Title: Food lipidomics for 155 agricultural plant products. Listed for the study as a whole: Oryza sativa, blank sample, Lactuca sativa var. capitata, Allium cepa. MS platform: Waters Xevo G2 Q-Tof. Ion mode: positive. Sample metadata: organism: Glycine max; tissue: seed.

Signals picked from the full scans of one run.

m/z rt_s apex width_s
1032.9183 560 3.6e3 13
1171.0173 560 1.2e3 9
907.7684 563 2.9e3 21
923.7454 563 2.6e3 13
1168.9984 563 1.7e3 15
959.8757 563 7.5e2 19
990.8699 565 8.7e2 13
1197.0092 565 6.2e2 19
718.5295 567 2.1e3 13
1196.0267 567 1.9e3 17
1014.8930 567 6.7e2 19
898.7834 569 3.6e3 25
1058.9340 569 1.7e3 12
875.7867 569 1.5e3 38
977.8793 569 1.5e3 19
929.2192 569 1.3e3 8
251.1868 569 1.2e3 17
129.1039 569 8.3e2 39
930.1189 569 8.3e2 10
999.8678 571 2.2e3 10
897.7704 571 2.0e3 23
713.4880 571 1.1e3 50
409.3788 571 1.0e3 13
717.5372 571 9.1e2 17
420.3177 571 6.7e2 19
895.7563 573 2.0e3 10
873.7734 573 1.7e3 17
427.3771 573 1.6e3 21
894.7348 573 1.1e3 17
894.8444 573 9.7e2 17
392.2929 573 9.2e2 10
911.7507 573 6.9e2 19
227.1278 573 5.8e2 23
190.9568 575 1.3e3 17
673.4825 575 5.9e2 30
884.7747 577 3.7e3 9
718.5389 577 2.4e3 59
830.7241 577 1.0e3 13
949.8650 579 2.2e3 9
1008.9064 579 1.9e3 11
694.5383 579 1.2e3 17
960.8132 579 9.7e2 19
371.3213 579 5.5e2 17
605.5504 581 1.1e3 11
1048.7102 581 7.7e2 8
910.7911 583 3.7e3 17
1021.9163 583 3.7e3 13
1020.9127 583 3.5e3 19
925.7612 583 3.1e3 11
995.7019 583 2.0e3 13
960.8800 583 1.9e3 19
993.7029 583 1.9e3 8
992.8848 583 1.4e3 13
907.4433 583 9.4e2 11
1034.9220 585 3.6e3 13
904.4590 585 1.7e3 13
983.8701 585 1.5e3 25
906.1046 585 1.4e3 11
988.8895 585 9.4e2 19
974.8766 587 3.5e3 13
930.6071 587 1.8e3 10
717.5283 587 1.5e3 40
392.2874 590 1.3e3 15
195.1302 590 5.9e2 12
951.7647 592 3.0e3 15
931.7005 592 2.4e3 12
1046.9244 592 2.3e3 10
1001.8882 592 2.2e3 17
190.9590 592 1.3e3 17
171.1494 592 6.7e2 48
902.8000 594 2.2e3 19
712.4867 594 1.9e3 72
228.1955 594 1.3e3 48
850.7737 594 9.4e2 10
420.3179 596 1.2e3 16
696.6594 598 1.5e3 14
1013.9030 598 1.1e3 16
371.3137 598 7.1e2 19
309.2231 598 5.6e2 29
978.8007 600 3.2e3 10
691.5083 600 3.1e3 74
688.4892 600 9.9e2 86
717.5218 602 1.2e3 47
1124.9685 604 1.8e3 8
1181.9645 604 1.3e3 10
227.1256 604 8.5e2 44
719.4506 604 6.7e2 22
195.1212 604 6.3e2 52
205.0845 604 5.7e2 27
1180.0086 606 3.5e3 14
994.8810 606 1.7e3 10
1192.0188 606 1.6e3 8
901.7866 606 1.6e3 23
929.7789 606 8.0e2 14
211.1305 606 6.9e2 12
1126.9556 606 6.6e2 27
1024.9141 608 3.4e3 8
1022.9248 608 2.3e3 8
876.7953 608 1.6e3 24
895.8438 608 9.4e2 14
1036.9379 608 8.7e2 8
103.1150 608 8.2e2 14
397.3789 612 2.4e3 8
696.6628 612 2.4e3 10
207.1562 612 8.4e2 10
953.7913 614 2.9e3 10
939.8198 614 1.3e3 12
1062.9551 614 1.0e3 12
1003.9322 614 9.1e2 14
934.0221 614 7.3e2 10
1003.8982 617 2.2e3 8
936.8983 617 1.5e3 16
692.5138 617 1.5e3 25
1050.9459 617 8.0e2 10
449.3364 617 6.7e2 20
1016.9025 617 6.2e2 14
988.9008 619 1.3e3 12
1127.9807 619 1.1e3 13
1008.8822 619 8.4e2 12
901.8370 619 6.8e2 17
1029.9196 621 2.1e3 8
1126.9951 621 2.0e3 12
1028.9142 621 1.4e3 17
1030.9028 621 1.2e3 8
695.4669 621 1.0e3 27
1032.9319 621 5.6e2 8
979.8027 622 2.9e3 8
1074.9568 622 2.0e3 14
902.8342 622 1.1e3 25
894.7469 622 1.1e3 35
229.1440 622 8.0e2 14
903.7912 622 7.6e2 18
872.7641 624 2.2e3 25
848.7588 624 9.6e2 6
151.0964 624 8.6e2 8
877.7980 624 7.8e2 10
171.1532 624 6.7e2 21
1194.0471 624 6.5e2 15
1046.9181 624 5.3e2 9
199.1740 626 7.4e2 10
719.4469 626 6.6e2 7
207.1625 626 5.6e2 11
169.0883 627 6.6e2 10
1041.9284 627 6.4e2 7
1073.9541 627 6.2e2 8
1005.8236 629 3.4e3 7
1058.9335 629 6.1e2 7
1040.9433 629 5.6e2 11
721.4653 631 8.1e2 12
713.4817 631 7.6e2 19
878.8094 631 6.1e2 23
1129.0089 632 7.6e2 8
1017.9168 632 6.3e2 6
419.3140 634 3.1e3 73
1013.9208 634 2.8e3 11
951.8342 634 2.4e3 11
1184.9694 634 6.9e2 8
978.8505 635 2.7e3 7
977.8260 635 1.6e3 8
910.8697 635 1.4e3 7
149.0234 635 1.2e3 32
950.8265 635 1.0e3 10
720.4581 635 7.4e2 12
205.0852 635 5.5e2 12
903.8122 635 5.5e2 12
718.5242 637 1.0e3 7
950.8821 637 8.2e2 10
979.8956 637 8.1e2 5
1064.9600 637 5.4e2 13
1155.0251 638 3.4e3 13
955.8049 638 2.0e3 9
392.2846 638 2.0e3 53
190.9573 638 1.3e3 44
193.1436 638 1.2e3 30
1051.9631 638 1.2e3 10
873.7838 638 1.1e3 23
399.3415 638 8.8e2 16
183.1010 638 8.5e2 49
1005.9099 640 1.4e3 5
169.0884 640 6.8e2 13
991.9052 640 5.5e2 6
151.0988 641 7.9e2 15
195.1216 641 7.8e2 28
1017.8900 641 6.1e2 11
692.5145 643 1.6e3 13
1128.9923 643 6.8e2 11
673.4770 643 6.2e2 31
1039.9293 644 1.4e3 7
103.1112 644 9.9e2 23
1034.9304 644 7.5e2 11
1048.9163 644 5.9e2 10
981.8193 646 3.5e3 10
716.5165 646 2.7e3 62
1076.9680 646 2.2e3 10
171.1454 646 9.4e2 23
960.6539 646 9.3e2 6
719.5400 646 8.9e2 80
1033.9220 646 6.6e2 9
338.3371 646 6.3e2 7
1030.9313 648 2.1e3 11
712.4876 648 1.8e3 22
1151.9785 648 7.3e2 7
960.6084 648 5.6e2 10
715.4972 649 3.3e3 13
188.9572 649 1.1e3 50
1157.0215 649 7.2e2 13
1044.9553 649 6.9e2 13
371.3095 649 6.1e2 12
874.7722 650 1.5e3 5
1057.9468 650 1.1e3 9
901.8010 650 1.0e3 11
983.8440 650 1.0e3 7
688.4912 650 9.4e2 16
988.7853 650 9.1e2 6
721.4706 650 8.1e2 6
895.7646 650 7.9e2 11
922.8716 650 5.9e2 9
155.1070 650 5.8e2 15
1102.9921 651 1.8e3 8
877.7921 651 6.4e2 16
1008.8355 652 1.4e3 14
894.7300 652 9.6e2 10
1056.9438 652 9.0e2 14
898.7861 654 3.7e3 7
1007.8432 654 2.2e3 11
1058.9380 654 7.9e2 9
719.4589 655 1.3e3 22
695.4595 655 1.2e3 46
420.3113 655 1.2e3 16
195.1261 655 6.5e2 14
149.0215 655 2.0e3 16
692.5150 655 1.1e3 18
713.4818 655 7.8e2 17
697.4873 655 7.1e2 12
954.8532 655 6.4e2 7
371.3167 658 8.4e2 14
211.1309 658 6.2e2 16
718.7443 660 1.2e3 8
1053.9507 660 1.4e3 7
1034.8542 660 8.2e2 7
876.8061 660 7.8e2 7
392.2853 661 1.9e3 17
1017.8710 661 1.2e3 7
996.8348 661 1.1e3 7
171.1499 661 7.7e2 15
195.1216 661 7.3e2 3
444.4073 661 5.7e2 7
1026.9242 661 5.3e2 4
872.7667 662 2.8e3 6
899.7797 662 2.6e3 7
902.8043 662 2.1e3 22
427.3758 662 1.5e3 21
1017.9253 662 1.3e3 7
876.7944 662 1.2e3 7
894.7475 662 9.9e2 10
169.0850 662 8.0e2 27
904.8266 662 8.0e2 6
958.8711 662 6.1e2 9
874.7836 663 2.5e3 5
979.8692 663 2.2e3 8
279.1603 663 1.4e3 18
188.9583 663 1.3e3 37
981.8679 663 8.5e2 9
903.8186 663 7.1e2 6
870.7509 663 7.0e2 7
309.2239 663 5.5e2 13
718.5335 664 1.6e3 34
1184.0543 664 1.1e3 14
980.8578 665 1.5e3 10
877.8080 665 6.8e2 6
719.4518 666 9.5e2 4
1044.9472 666 9.3e2 7
970.8605 666 6.5e2 6
936.8854 667 1.9e3 9
896.7532 667 1.9e3 10
1042.9627 667 1.1e3 4
1005.8779 667 1.1e3 8
183.1032 667 9.1e2 6
978.9119 667 8.5e2 4
936.8964 668 1.9e3 6
896.7655 668 2.0e3 6
190.9565 668 1.3e3 32
897.7811 668 1.2e3 8
171.1502 668 1.1e3 12
1041.9454 668 7.7e2 10
697.4710 668 5.7e2 34
1185.0415 668 5.5e2 6
983.8392 669 2.3e3 7
1032.9563 669 1.5e3 11
969.8799 669 1.0e3 9
114.0919 669 6.3e2 7
712.4838 671 1.7e3 9
966.9077 671 9.2e2 5
1006.9480 671 6.0e2 7
894.7578 671 5.5e2 15
1078.9844 671 9.7e2 9
688.4852 671 7.6e2 11
195.1243 671 7.0e2 6
717.4668 671 6.9e2 5
1127.0559 671 6.7e2 5
185.1201 671 6.1e2 4
384.3435 671 5.4e2 12
898.7659 672 1.7e3 8
695.4624 672 1.3e3 14
978.8615 672 7.7e2 5
824.7501 672 5.5e2 5
252.1881 672 5.2e2 5
874.7852 673 1.0e3 7
902.8116 673 6.6e2 9
1034.9515 673 5.4e2 3
899.7910 674 1.1e3 6
171.1473 674 1.0e3 24
428.3844 674 7.6e2 8
163.1306 674 6.1e2 19
427.3827 675 1.2e3 6
227.1301 675 8.2e2 14
995.9093 675 7.4e2 6
171.1339 675 6.6e2 12
1079.9724 675 5.4e2 9
449.3337 676 6.4e2 9
719.5586 676 5.6e2 6
1018.9470 676 5.6e2 7
1009.8533 676 2.1e3 8
1027.9331 676 9.1e2 7
1105.9926 676 6.3e2 6
692.5196 677 1.0e3 4
1060.9576 677 7.6e2 5
901.7801 677 5.8e2 4
190.9582 678 1.2e3 6
897.7680 678 1.1e3 8
1118.9998 678 5.4e2 5
209.1172 678 5.4e2 4
720.4748 678 6.8e2 7
720.4564 679 6.6e2 16
1017.9572 679 1.3e3 8
1105.0062 679 1.3e3 9
1058.9671 679 9.7e2 12
444.3972 679 7.0e2 3
1031.9348 680 1.5e3 11
251.1841 681 2.4e3 42
1059.9653 681 1.4e3 10
900.7986 681 1.4e3 6
1003.9459 681 1.3e3 3
896.7758 681 1.3e3 8
151.0960 681 8.4e2 11
399.3408 681 8.2e2 9
155.1074 681 6.2e2 11
692.5345 681 5.8e2 8
1105.0369 681 5.3e2 3
898.7969 681 1.1e3 7
992.9413 681 7.1e2 11
195.1220 682 1.2e3 2
309.2264 682 6.0e2 5
101.0604 682 6.2e2 8
413.2628 683 7.2e2 8
155.1038 683 5.6e2 5
900.7847 684 1.9e3 5
873.7702 684 1.2e3 4
717.5257 684 7.6e2 6
719.5422 684 6.0e2 6
428.3789 684 5.2e2 11
874.7987 685 1.5e3 6
899.7824 685 1.4e3 12
875.7899 685 9.1e2 3
942.9015 685 8.5e2 6
1019.8955 685 6.5e2 4
237.1763 685 6.4e2 6
696.4568 685 5.4e2 9
1055.9773 686 1.1e3 6
942.9195 686 8.5e2 8
717.5074 686 6.3e2 3
449.3278 687 1.2e3 5
371.3146 687 9.1e2 4
253.1488 687 5.9e2 3
1019.8871 688 7.5e2 2
1042.9821 688 5.5e2 4
427.3734 688 1.5e3 1
1018.9631 688 1.0e3 3
1055.9640 688 9.1e2 3
1017.9901 688 7.1e2 5
876.7992 688 1.1e3 3
199.1674 688 7.2e2 2
688.4787 688 6.7e2 3
433.3380 688 5.7e2 2
195.1220 688 9.2e2 7
717.4417 688 8.9e2 6
713.5002 688 6.8e2 5
695.4647 689 1.5e3 13
1017.9512 689 1.4e3 3
211.1358 689 7.8e2 6
942.9480 689 6.1e2 4
207.1522 689 5.8e2 2
157.0861 689 6.8e2 12
338.3410 689 6.0e2 1
848.7738 689 5.7e2 8
693.4343 689 5.3e2 3
719.4559 689 1.5e3 17
900.7966 689 1.4e3 4
228.1958 690 2.6e3 37
399.3430 690 1.3e3 11
